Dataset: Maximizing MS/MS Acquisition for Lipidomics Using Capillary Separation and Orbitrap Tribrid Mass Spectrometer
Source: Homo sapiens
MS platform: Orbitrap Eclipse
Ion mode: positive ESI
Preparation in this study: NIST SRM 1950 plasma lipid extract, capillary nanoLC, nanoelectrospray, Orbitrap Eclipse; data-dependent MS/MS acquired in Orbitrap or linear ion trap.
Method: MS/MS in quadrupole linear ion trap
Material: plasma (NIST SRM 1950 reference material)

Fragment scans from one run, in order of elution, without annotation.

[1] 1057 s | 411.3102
M/Z	Relative [%]
57.0001	20
66.9770	13
69.0400	5
71.0891	53
80.9970	20
83.0150	10
95.1290	19
97.1031	5
99.0660	34
109.1031	14
111.0580	5
123.0161	6
133.1610	4
135.1041	5
137.1221	4
149.1840	4
150.9650	4
158.9111	6
174.9590	19
198.0441	7
231.0470	7
239.1430	4
243.1810	4
269.1250	3
281.0690	3
299.2170	21
326.8100	9
327.1840	8
329.3330	4
355.2180	100
367.2930	8
369.0591	5
375.1950	7
383.1051	4
393.0310	4
393.3661	8

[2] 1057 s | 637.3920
M/Z	Relative [%]
88.1071	4
99.0130	2
102.1180	6
109.0130	2
175.1530	3
184.0950	17
186.0351	2
191.2410	4
239.0261	4
251.2480	3
299.3081	2
308.2180	3
325.0750	3
337.1320	8
354.4030	3
385.2690	2
392.9090	8
393.2270	4
393.9700	7
429.3620	3
463.2631	3
464.1800	2
470.1300	3
492.3470	9
525.1890	15
526.2220	36
535.1910	4
549.6660	3
567.5521	7
578.3630	6
581.3420	14
582.2991	100
583.0021	4
585.3810	9
603.1741	5
604.3500	3

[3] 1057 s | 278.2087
M/Z	Relative [%]
54.9010	10
56.9450	65
60.0000	32
68.9370	15
81.0000	21
81.9251	13
82.9870	19
84.0750	12
94.9410	19
97.0730	19
99.1131	13
109.0561	24
110.9670	9
123.1030	20
124.0170	51
129.1510	14
136.1730	11
137.1670	12
146.0681	11
149.0420	17
151.1160	15
158.0491	29
159.9650	13
161.9711	8
163.9190	11
165.0321	20
180.1030	12
184.0561	20
193.1640	10
193.8640	8
208.0180	18
221.1910	15
222.0291	32
236.1550	100
259.9621	31
261.1581	15

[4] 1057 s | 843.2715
M/Z	Relative [%]
110.9410	17
137.0900	24
151.0990	18
207.2040	18
264.0760	27
267.0780	20
273.2860	15
293.0490	17
322.3130	21
337.0500	17
368.1970	15
383.0540	23
431.3310	16
443.2501	16
459.1850	17
461.4090	25
542.4041	16
557.0870	16
604.4321	24
614.1810	34
626.2680	16
697.2001	23
711.4140	15
726.2191	22
727.3160	27
741.0070	36
741.4450	42
755.1480	64
755.5820	21
771.2640	40
774.3180	23
780.1700	16
783.0391	34
797.3400	30
797.8000	15
825.3230	100

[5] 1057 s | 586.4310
M/Z	Relative [%]
67.0510	11
71.0581	5
81.0441	5
83.0750	3
85.1080	11
89.0010	7
95.0890	19
97.0780	4
99.1031	3
100.1401	5
102.0480	7
109.1110	5
112.9940	6
118.9921	4
123.0980	7
133.1780	3
158.8841	5
183.1121	4
184.1691	5
203.1741	3
225.0840	5
285.1951	3
299.1880	3
313.0540	5
327.2340	87
341.1960	6
411.3621	83
411.9330	3
425.2480	5
430.3461	3
439.3181	100
453.3130	7
515.4020	5
518.3130	3
533.2560	7
551.3510	4

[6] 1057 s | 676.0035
M/Z	Relative [%]
81.0611	12
95.0710	18
145.0341	7
180.0981	12
183.9880	19
198.2180	14
354.6790	11
355.7411	36
356.7201	5
370.8251	9
371.9770	7
383.8500	98
385.2501	8
398.8081	23
399.2080	8
399.7110	21
424.7170	6
425.8611	71
426.6681	15
436.3641	5
440.4840	6
440.9271	21
466.9650	7
467.8760	69
468.3820	7
482.8400	36
494.2640	6
509.9081	81
510.3800	8
516.3360	9
524.8271	29
525.1330	10
552.0010	100
583.8621	10
616.3680	5
655.8670	7

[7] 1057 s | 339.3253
M/Z	Relative [%]
54.9981	5
57.0000	11
67.0161	3
71.0851	5
81.0431	7
83.0591	9
85.0400	3
95.1090	8
97.0700	10
107.1170	2
109.0660	5
111.1330	5
121.1170	8
123.1470	2
133.1080	3
135.0891	4
147.1111	4
149.1451	3
175.0760	8
283.2361	100
283.8460	3
304.3280	3
322.3080	4

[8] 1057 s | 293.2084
M/Z	Relative [%]
57.0090	29
68.9291	5
71.0891	5
81.0770	10
83.0540	7
84.0090	4
85.1041	5
95.1340	12
95.9651	5
100.9660	18
102.0941	7
110.1400	5
123.0740	19
124.0341	14
136.0670	3
137.0611	4
144.9130	4
150.0760	3
157.0220	8
161.0830	41
163.0340	3
163.9660	5
165.0220	24
166.0420	4
171.2130	7
175.0490	8
179.0650	9
198.1221	5
203.1050	47
221.1020	100
238.1440	12
248.1410	6
252.0950	10
266.0101	3
276.0470	4
277.2280	6

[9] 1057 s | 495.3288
M/Z	Relative [%]
86.1040	4
87.0680	3
102.0750	5
135.0100	20
148.8180	2
149.1450	5
183.9910	52
283.2241	100
283.7701	5
353.2330	20
357.3510	7
394.3790	5
476.2701	13

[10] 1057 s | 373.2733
M/Z	Relative [%]
56.9540	45
73.0820	54
75.0371	17
90.9921	40
92.0061	10
95.0691	13
103.0790	12
111.1280	15
129.0380	16
135.0490	10
146.9840	15
149.1050	28
150.9131	20
158.9860	16
164.9880	19
169.0811	13
177.1180	11
189.0170	10
203.1330	21
215.1750	10
228.9010	11
240.9260	11
243.0020	44
259.0461	22
263.1310	10
271.1820	42
284.9141	35
286.0821	11
287.0641	100
299.2410	21
300.9661	11
303.0320	13
313.3530	16
327.3571	17
355.2281	53
357.1280	29

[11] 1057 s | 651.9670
M/Z	Relative [%]
95.0250	6
102.0620	6
103.9930	7
239.1571	8
285.1970	7
298.2381	6
353.1971	11
355.7570	9
360.1150	13
384.0431	23
398.9690	8
426.0201	7
427.1360	9
438.1870	8
440.7630	10
465.0590	6
468.0120	13
482.8951	25
483.3980	5
506.2291	5
509.9430	31
510.3710	10
513.9070	10
524.9310	26
536.2610	7
540.8420	5
551.2780	5
551.9380	100
552.3630	12
572.1110	12
583.7960	18
584.1410	15
591.9561	8
609.2620	6
629.1390	8
633.9010	7

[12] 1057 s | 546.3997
M/Z	Relative [%]
86.0411	8
146.9391	7
184.0590	11
341.0741	3
487.3600	100
528.4330	3

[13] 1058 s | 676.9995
M/Z	Relative [%]
154.1881	9
184.0760	72
202.1061	8
285.0191	6
356.8521	6
358.0851	10
373.0831	7
385.8110	52
398.7621	6
400.9150	27
401.6880	18
413.6841	7
426.9641	21
427.8020	58
441.4730	5
441.8690	12
442.2470	9
442.7921	24
447.3000	6
469.6780	96
471.7080	8
484.7160	18
495.6970	5
510.8951	5
511.8651	47
512.3450	5
526.9170	52
545.1760	6
553.0181	16
554.0000	100
558.6900	19
568.0000	6
569.6270	6
585.9630	12
587.4911	7
598.1280	7

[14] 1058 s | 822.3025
M/Z	Relative [%]
80.9860	64
82.9280	29
84.9840	37
95.1140	67
96.9700	63
109.1240	49
111.1290	43
112.0851	39
138.9361	27
152.8641	28
183.9960	100
195.0830	21
206.0080	42
210.0980	24
225.9601	21
236.1121	37
240.2040	18
264.1130	20
268.2060	33
307.9420	22
309.1600	27
437.0350	20
476.2891	18
489.8330	29
492.1050	21
531.5710	30
549.4301	20
580.2861	22
609.4430	25
658.3870	23
690.6720	27
715.5880	19
722.3250	18
764.2580	21
779.7720	20
804.5450	19

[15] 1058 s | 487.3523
M/Z	Relative [%]
56.9310	6
62.0141	7
71.0670	3
74.9931	12
80.9710	5
83.0880	4
86.9201	3
95.0811	7
97.0640	5
100.9820	3
102.1370	12
109.1500	4
111.0581	3
123.1030	5
128.9411	9
131.0590	17
146.9380	9
149.0311	4
156.1120	4
164.9780	3
174.1340	13
183.1360	7
187.2101	3
213.0950	3
265.3040	3
272.2520	5
313.2420	3
315.3700	9
338.8460	3
339.3940	20
341.2650	11
346.3430	100
375.2061	13
427.1220	3
431.2690	20
469.3920	13

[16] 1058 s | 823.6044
M/Z	Relative [%]
81.0271	3
84.0590	4
102.0720	6
123.1210	12
124.1060	4
184.1210	5
202.0670	15
202.9210	3
283.2291	9
284.2730	24
285.1880	5
324.2071	3
340.3340	100
341.2910	80
366.3621	5
367.3530	5
402.1891	6
403.2331	5
623.5480	11
624.5101	46
625.0580	3
650.6680	4
706.5890	4

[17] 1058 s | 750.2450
M/Z	Relative [%]
66.9400	5
68.9980	48
70.0460	4
71.0390	9
73.9670	16
81.0660	13
82.9831	40
84.0141	10
85.1071	3
97.0720	21
98.0720	16
98.9400	4
100.0670	4
109.0801	14
112.0500	25
125.0060	4
137.1090	5
140.0680	26
151.1661	5
154.0361	29
163.2120	4
168.1431	15
182.1460	12
184.1040	34
189.0570	3
196.2140	6
207.2591	8
222.2811	7
224.1261	36
236.2510	10
238.2740	5
244.2750	7
361.0020	4
490.0750	100
533.8220	5
534.2310	9

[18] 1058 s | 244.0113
M/Z	Relative [%]
54.9621	75
56.9190	3
69.0091	4
73.0450	29
81.0280	2
83.0881	100
84.9020	4
102.1270	4
103.0800	3
107.0500	3
111.0751	2
111.9780	6
114.0921	3
116.9500	2
121.0310	4
123.0511	3
125.0500	3
129.9510	5
132.0850	4
141.0301	4
157.8130	4
159.9280	24
161.9860	3
163.0720	4
170.1040	4
179.9961	2
188.1431	3
198.0920	3
201.9751	3
216.0891	10
226.1170	6

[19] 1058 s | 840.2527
M/Z	Relative [%]
74.0351	22
85.9680	18
106.9830	14
114.9710	12
140.0770	12
184.0490	100
240.8261	11
243.1660	14
275.1310	19
298.2430	13
318.1690	16
319.1611	50
401.0510	11
405.0231	10
415.8530	17
427.1480	11
431.2851	16
453.2730	19
457.1550	11
469.1170	13
501.7750	11
507.3820	11
509.0750	19
525.6871	14
557.1680	11
559.7400	16
584.1850	29
629.8580	17
684.0460	12
698.1760	10
698.5930	12
710.0720	10
712.5650	11
752.5450	15
755.1720	14
791.0790	12

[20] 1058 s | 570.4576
M/Z	Relative [%]
66.9311	23
69.0890	19
70.9790	26
81.0250	34
83.0970	30
85.0250	43
86.0650	12
89.0800	72
97.1090	52
99.0600	14
104.0980	42
107.1121	14
109.0311	48
111.1210	29
121.0880	35
123.1340	43
133.0360	100
135.0361	41
149.0201	20
177.0440	54
183.1440	29
184.1421	71
207.1170	15
225.2790	29
239.1840	13
267.1170	13
272.2470	13
283.2430	14
284.2591	22
310.3060	44
314.1560	12
328.2710	34
371.1010	51
499.2831	19
517.3680	25
552.4510	21

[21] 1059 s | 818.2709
M/Z	Relative [%]
81.0460	22
83.0880	37
95.0070	84
98.0521	20
106.9730	30
109.1230	35
123.0770	32
126.1251	21
147.0990	18
184.0820	100
193.2050	18
197.0251	18
205.0050	48
214.2350	37
223.0060	21
230.9950	18
238.1190	30
261.3051	45
262.2931	25
270.0500	20
278.0950	47
284.1330	21
294.0690	54
296.1340	29
322.3220	42
357.2050	21
427.1490	41
432.3651	24
518.1801	31
584.8801	28
588.2940	22
718.2060	20
734.1551	22
744.2520	18
778.0490	18
782.2321	22

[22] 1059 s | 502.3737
M/Z	Relative [%]
71.0080	6
74.0001	7
81.0680	7
85.0570	9
88.0650	100
89.0300	11
102.0900	8
118.9621	20
121.1471	11
123.0671	5
133.0881	21
135.1250	4
141.0931	7
159.0960	18
159.9780	5
165.0590	5
184.1230	4
202.0520	5
209.1530	7
215.1711	6
247.2400	4
271.1481	4
291.2010	7
308.2860	30
313.2050	16
327.2560	10
339.2230	4
341.3270	11
355.2740	25
359.1641	16
361.1620	12
382.1411	10
441.3481	4
467.2820	9
484.3771	12
485.1890	7

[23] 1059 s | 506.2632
M/Z	Relative [%]
56.9570	11
70.9760	20
74.0461	19
84.9820	12
86.1041	55
88.0730	10
102.0861	45
104.1300	28
121.1340	8
123.1450	12
163.1211	9
164.9130	12
181.1060	11
184.0240	100
210.0511	13
218.9781	15
222.0731	12
233.0700	12
234.8530	32
236.9800	22
252.7640	9
253.1410	11
271.0300	18
274.9860	8
341.1080	11
365.3260	9
435.3010	8
446.4621	9
447.3290	56
450.3110	9
453.3220	11
471.3670	83
488.2510	11
488.6570	14
489.1540	28
489.5251	15

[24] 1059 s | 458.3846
M/Z	Relative [%]
56.9160	13
71.0780	14
73.0550	23
74.0770	17
85.0760	8
91.0830	20
95.0781	11
119.1260	7
123.1520	10
127.1721	73
139.0920	7
146.9580	12
149.0201	63
166.9881	53
185.1440	10
202.1200	7
203.0390	61
204.1460	33
221.0611	57
225.0591	100
226.9600	16
229.0300	10
239.1380	71
265.2511	8
281.0550	20
285.1430	7
295.0740	27
299.0510	75
309.1720	11
313.2550	22
339.3280	8
347.1870	40
369.1530	16
381.3300	35
403.2581	88
441.4560	10

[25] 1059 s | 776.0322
M/Z	Relative [%]
94.9840	23
137.0661	20
142.0200	100
184.1330	31
282.3350	15
300.1021	25
333.0160	18
355.1691	41
401.3921	28
402.4460	21
423.7580	19
428.8281	41
431.1960	18
443.8890	26
448.2010	19
470.9130	34
484.6930	19
485.8370	38
486.1400	23
510.8260	30
512.2480	18
512.9001	42
515.2711	21
516.7820	25
517.7320	25
528.9570	17
534.1670	23
566.7480	26
580.9400	53
581.2671	19
590.1080	18
597.7340	22
607.9740	53
635.3240	35
717.8320	34
760.3030	52

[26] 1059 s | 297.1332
M/Z	Relative [%]
54.9701	21
57.0211	37
69.0020	21
71.0560	16
72.9660	24
81.0810	15
83.0440	17
91.1060	30
93.0950	10
95.1251	14
97.0871	14
109.1050	9
111.0230	12
121.0980	8
133.0250	19
135.1200	9
149.0011	7
159.0480	8
173.0240	8
181.0290	7
187.0611	8
199.2090	6
201.1870	6
209.1850	6
213.1790	9
223.2010	7
225.0611	42
225.8550	7
226.1870	7
227.0710	100
229.0470	18
241.2160	22
279.2640	20
281.1930	22
282.8370	16
283.1900	12

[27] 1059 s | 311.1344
M/Z	Relative [%]
55.0270	9
57.0051	45
67.0530	7
69.0040	18
71.0411	24
73.0181	22
81.0300	14
83.0350	19
85.0390	14
90.9810	19
93.0501	3
97.0680	16
107.0601	5
109.1271	11
111.0741	8
121.1521	5
123.1560	8
125.1370	4
135.1340	6
149.1600	4
163.0931	4
184.9961	4
186.9220	3
201.0920	3
209.1001	3
221.1100	100
223.0091	4
225.0311	51
227.0400	12
229.1131	3
238.9700	90
241.1110	4
254.9321	4
255.2340	3
275.2130	3
293.1080	10

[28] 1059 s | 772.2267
M/Z	Relative [%]
80.9000	27
83.0140	20
86.1061	17
121.1251	13
123.0360	16
149.0641	26
167.0600	21
184.0640	64
220.9621	56
221.2770	28
224.9780	75
227.0290	13
233.1641	12
238.8950	40
239.1980	55
276.1130	14
294.2771	100
295.1010	39
299.1811	43
328.1521	16
355.0670	20
369.0970	25
409.3871	14
556.9500	22
569.9741	20
598.1170	35
612.0630	42
626.0480	18
626.4291	16
640.1150	28
654.1841	22
655.0751	13
668.0270	17
682.1670	34
696.3050	12
725.1650	34

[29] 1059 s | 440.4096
M/Z	Relative [%]
56.9560	6
59.0151	3
59.9790	3
62.0241	7
66.9180	3
69.0720	3
71.0770	3
71.9971	3
81.0571	6
82.0661	3
83.1111	8
85.0920	8
86.9840	3
89.0100	5
120.9631	4
123.0550	9
133.0160	4
134.9710	2
184.1291	7
202.0750	7
254.1161	2
273.2340	6
283.2310	29
300.2920	23
311.9371	3
340.3300	100
347.4140	6
370.4240	5
370.9801	3
380.2031	12
384.1451	5
387.3720	5
404.2780	2
405.3281	43
422.4570	5
423.5010	2

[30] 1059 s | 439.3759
M/Z	Relative [%]
56.9660	7
67.0351	7
69.0500	4
70.9631	6
81.0070	9
83.0611	7
85.0880	5
89.0430	2
95.0900	27
97.0620	4
107.0490	2
109.1100	8
111.0310	4
113.1311	3
121.1490	6
123.0790	7
125.0851	3
133.0690	7
135.0291	5
141.1010	3
149.1480	3
158.9610	2
163.0701	2
165.0100	2
194.9210	2
197.2431	2
254.2760	8
272.2981	15
346.3280	27
355.1670	2
379.2730	35
383.1030	4
403.4160	9
403.8900	2
404.3541	100
421.3791	12

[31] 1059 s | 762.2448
M/Z	Relative [%]
69.0570	2
81.0080	6
83.0900	4
84.0810	2
95.0660	11
97.1040	3
98.0731	11
109.0700	5
112.1290	9
121.0920	5
126.1220	12
135.0670	3
140.1550	14
149.0990	5
154.0991	14
166.0661	2
168.1431	11
182.1800	8
184.0650	2
196.1780	2
205.1580	3
221.1440	4
222.2280	3
238.2431	100
238.8590	2
240.1971	43
248.1741	22
266.1901	20
284.1740	73

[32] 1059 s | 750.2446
M/Z	Relative [%]
68.9470	17
70.0540	17
83.9620	28
88.1110	21
101.1140	18
101.9400	15
105.0140	15
108.9410	18
109.9740	11
111.0470	18
124.0731	11
139.0841	19
140.0360	23
154.0781	25
154.9650	32
162.0800	11
167.9610	16
184.0280	100
185.0220	28
199.2071	13
387.3000	13
388.3480	26
421.3720	16
465.2590	12
470.1911	15
489.9821	32
490.3150	12
491.0610	48
491.8470	12
534.1121	17
561.3610	11
563.5161	13
595.1910	18
605.2131	11
621.6411	11
733.4690	18

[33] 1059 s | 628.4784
M/Z	Relative [%]
89.0180	11
94.9860	3
102.0780	4
110.9960	3
123.1640	12
133.0481	7
177.0540	2
213.1821	2
223.1640	3
224.8680	2
225.9600	4
226.8830	3
241.0470	7
270.1021	2
283.2290	8
297.1041	3
300.1630	4
340.2971	100
354.9380	4
355.2960	2
366.2340	4
415.2801	4
526.3981	3
544.2420	3
593.4450	2
610.4171	3

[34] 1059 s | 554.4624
M/Z	Relative [%]
70.9920	5
72.9930	3
81.0920	6
83.0760	3
84.0590	3
85.0490	7
89.0630	29
95.0700	3
102.1111	8
133.0410	25
166.0851	3
177.0510	6
184.1311	4
202.0201	27
223.0630	4
241.0400	4
283.3530	15
284.2570	25
284.9170	3
285.2331	7
299.0260	4
312.9190	6
327.2250	8
340.3661	73
341.3130	32
353.7760	21
354.8580	4
371.2650	3
453.7830	14
454.3451	100
454.7880	6
467.3361	3
485.2500	21
486.1681	11
501.4200	6
537.4120	11

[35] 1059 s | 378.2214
M/Z	Relative [%]
56.9850	3
105.0650	100
163.0551	2
196.1551	8
274.2480	22
322.1700	2
336.1130	4

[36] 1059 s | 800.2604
M/Z	Relative [%]
71.0651	8
81.0720	13
83.9411	12
95.1160	7
104.0530	8
109.1350	11
112.0100	8
113.0551	20
120.8450	13
123.0631	8
135.1241	13
137.1130	7
146.8140	6
182.1451	6
184.1090	37
186.1540	8
195.1630	6
219.1260	9
228.2570	14
243.0940	12
260.1820	8
261.1160	19
278.1820	100
279.1910	24
286.1900	6
294.1820	30
304.3290	49
322.1951	43
327.2301	9
340.2241	10
437.0990	23
552.8080	6
609.9450	8
643.6480	8
694.1600	7
764.4200	11

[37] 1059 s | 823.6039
M/Z	Relative [%]
102.0841	3
123.1150	13
124.0540	8
166.0430	3
167.1490	3
183.9750	7
202.0711	22
203.1271	4
204.0720	4
283.2480	13
284.2720	36
285.2150	19
286.0520	6
324.0640	3
325.0760	3
340.3051	100
341.3490	98
342.3360	52
366.2340	5
367.3160	4
368.3930	5
402.0950	4
403.0941	4
404.2930	4
469.1711	3
540.3411	3
568.2410	3
623.5530	9
624.4890	17
624.8610	4
625.4481	43
625.9000	6
651.7651	3
678.6610	5
707.5630	3
707.9290	4

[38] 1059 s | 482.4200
M/Z	Relative [%]
56.9371	3
60.0150	3
61.9720	10
70.9771	3
85.0041	13
89.0521	9
95.0630	3
104.0701	35
109.1310	2
133.0410	10
154.9300	5
177.2240	2
184.0621	14
283.2191	8
310.1520	3
341.3500	100
421.2940	3
422.3940	20
446.2981	2
447.3120	2
464.3470	7

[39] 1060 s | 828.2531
M/Z	Relative [%]
71.0620	5
95.0070	5
95.9041	5
99.1350	5
125.0360	6
137.0090	6
163.0621	5
184.0430	51
197.0981	4
226.2480	5
290.3030	5
309.3541	6
316.2020	10
324.1270	5
325.1770	8
386.3110	8
465.4070	24
511.9380	4
565.3330	5
570.5001	7
614.0510	6
645.5150	6
653.9741	5
672.1530	6
686.6040	5
712.0701	16
726.2310	18
729.1431	5
740.2280	100
754.1990	58
755.9580	7
756.3250	5
768.2420	14
784.2061	5
810.1640	15
810.6951	7

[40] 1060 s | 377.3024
M/Z	Relative [%]
56.9901	26
66.9961	7
68.9751	10
71.1000	9
81.0800	24
83.0760	11
85.1220	10
88.9031	6
95.0471	20
97.0560	7
106.9970	7
109.0080	12
111.1080	7
121.1001	4
123.1650	13
125.1020	4
133.0831	12
135.1330	9
147.1470	8
148.9880	13
150.9920	7
163.0340	42
165.0920	14
191.0350	32
194.9980	6
209.0960	7
219.0951	4
249.0531	5
251.2261	4
265.1230	20
317.1950	12
321.2610	60
331.1970	5
335.2190	100
359.2220	13
362.1601	10
